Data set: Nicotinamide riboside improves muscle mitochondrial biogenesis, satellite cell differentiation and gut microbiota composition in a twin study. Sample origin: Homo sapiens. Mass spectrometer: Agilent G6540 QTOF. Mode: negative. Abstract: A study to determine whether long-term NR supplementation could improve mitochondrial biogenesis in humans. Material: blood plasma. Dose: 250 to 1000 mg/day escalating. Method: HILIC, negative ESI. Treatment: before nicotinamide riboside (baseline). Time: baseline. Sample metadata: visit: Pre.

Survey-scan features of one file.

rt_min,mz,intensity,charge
0.87,260.996,1.1e3,-
0.87,556.992,9.7e2,-
0.90,997.008,9.8e2,-
0.91,635.003,1.1e3,-
0.91,857.649,9.6e2,-
0.91,328.992,9.6e2,-
0.92,322.990,1.2e3,-
0.92,492.993,1.2e3,-
0.92,320.995,1.1e3,-
0.92,248.996,9.6e2,-
0.94,465.002,1.3e3,-
0.94,667.005,1.0e3,-
0.94,312.990,9.9e2,-
0.95,500.999,1.5e3,-
0.95,815.550,1.5e3,-
0.95,813.538,1.2e3,-
0.96,935.012,1.2e3,-
0.98,61.988,1.3e3,-
0.99,577.002,1.3e3,-
0.99,280.984,1.2e3,-
0.99,841.012,9.7e2,-
0.99,903.012,9.3e2,-
1.00,737.530,1.4e3,-
1.00,783.001,1.0e3,-
1.01,689.000,1.3e3,-
1.02,470.993,1.5e3,-
1.02,824.998,1.0e3,-
1.03,464.993,1.5e3,-
1.03,574.997,1.4e3,-
1.03,134.866,1.4e3,-
1.03,684.998,1.4e3,-
1.03,578.998,1.4e3,-
1.03,312.992,1.3e3,-
1.03,832.999,1.2e3,-
1.03,348.996,1.2e3,-
1.03,757.002,1.2e3,-
1.03,666.996,1.2e3,-
1.03,867.008,1.0e3,-
1.03,821.003,1.0e3,-
1.03,861.009,1.0e3,-
1.03,927.006,1.0e3,-
1.03,807.005,9.9e2,-
1.03,875.004,9.9e2,-
1.03,899.003,9.7e2,-
1.03,803.009,9.5e2,-
1.04,224.997,1.5e3,-
1.04,526.996,1.5e3,-
1.04,512.998,1.5e3,-
1.04,398.996,1.5e3,-
1.04,626.998,1.5e3,-
1.04,446.995,1.5e3,-
1.04,719.006,1.5e3,-
1.04,392.991,1.5e3,-
1.04,293.176,1.5e3,-
1.04,529.000,1.5e3,-
1.04,362.993,1.5e3,-
1.04,494.990,1.5e3,-
1.04,634.997,1.4e3,-
1.04,288.997,1.4e3,-
1.04,558.996,1.4e3,-
1.04,364.992,1.4e3,-
1.04,476.994,1.4e3,-
1.04,629.001,1.4e3,-
1.04,644.999,1.4e3,1
1.04,543.000,1.4e3,-
1.04,378.994,1.4e3,-
1.04,701.006,1.3e3,-
1.04,741.001,1.3e3,-
1.04,176.998,1.3e3,-
1.04,168.990,1.3e3,-
1.04,849.004,1.2e3,-
1.04,731.003,1.2e3,-
1.04,576.999,1.2e3,-
1.04,779.006,1.2e3,-
1.04,807.010,1.2e3,-
1.04,715.002,1.2e3,-
1.04,726.999,1.1e3,-
1.04,638.997,1.1e3,-
1.04,783.005,1.1e3,-
1.04,246.992,1.1e3,-
1.04,260.997,1.1e3,-
1.04,809.005,1.1e3,-
1.04,196.986,1.1e3,-
1.04,983.008,1.0e3,-
1.04,975.005,1.0e3,-
1.04,815.004,1.0e3,-
1.04,931.003,1.0e3,-
1.04,853.004,1.0e3,-
1.04,949.007,9.8e2,-
1.04,871.007,9.7e2,-
1.04,234.997,9.7e2,-
1.04,961.008,9.7e2,-
1.04,955.011,9.6e2,-
1.04,857.005,9.5e2,-
1.04,883.004,9.4e2,-
1.04,840.998,9.4e2,-
1.04,206.992,9.3e2,-
1.05,699.001,1.5e3,-
1.05,662.994,1.5e3,-
1.05,342.989,1.5e3,-
